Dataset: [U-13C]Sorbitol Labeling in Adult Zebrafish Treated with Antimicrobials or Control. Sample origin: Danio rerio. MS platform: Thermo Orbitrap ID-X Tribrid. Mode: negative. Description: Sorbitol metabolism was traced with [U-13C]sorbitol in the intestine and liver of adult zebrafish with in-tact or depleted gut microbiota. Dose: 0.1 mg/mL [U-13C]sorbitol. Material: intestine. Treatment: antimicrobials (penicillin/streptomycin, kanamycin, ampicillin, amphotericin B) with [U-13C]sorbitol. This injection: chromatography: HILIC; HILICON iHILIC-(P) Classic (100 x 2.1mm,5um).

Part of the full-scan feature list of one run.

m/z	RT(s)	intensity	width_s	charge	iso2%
283.264	702	8.8e3	48	-	-
306.076	702	5.8e3	48	-	-
67.454	702	5.3e3	3	-	-
323.030	702	4.3e3	4	-	-
111.020	702	4.3e3	3	-	-
609.084	703	4.8e4	7	1	5
304.038	703	2.7e4	5	1	-
146.024	703	4.6e3	48	-	-
180.031	703	3.8e3	9	-	-
111.020	703	6.7e3	7	-	-
99.008	703	4.1e3	4	-	-
131.035	704	7.7e3	44	-	-
606.052	704	5.6e3	5	-	-
162.982	705	3.0e4	9	-	-
241.012	705	1.3e4	8	-	-
156.946	705	1.3e4	31	-	-
203.104	706	4.7e4	7	1	-
157.123	706	1.3e4	48	-	-
202.079	706	8.2e3	43	-	-
141.014	707	7.8e3	4	-	-
83.025	707	5.0e3	3	-	-
119.032	707	4.3e3	5	-	-
141.013	707	3.9e3	4	-	-
98.025	707	4.1e3	13	-	-
85.029	708	4.4e3	10	-	-
125.900	709	3.7e4	8	-	-
255.233	709	2.5e4	47	-	-
75.009	709	8.8e3	23	-	-
248.973	709	6.7e3	50	-	-
201.027	709	4.4e3	6	-	-
162.982	710	3.5e4	15	-	-
156.946	710	1.1e4	4	-	-
127.897	710	7.9e3	18	-	-
145.018	711	5.1e3	3	-	-
111.020	711	4.7e3	13	-	-
174.992	711	4.4e3	24	-	-
89.025	712	1.4e5	8	-	-
141.020	712	2.3e4	11	-	-
265.042	712	9.3e3	9	-	-
201.025	713	8.6e3	41	-	-
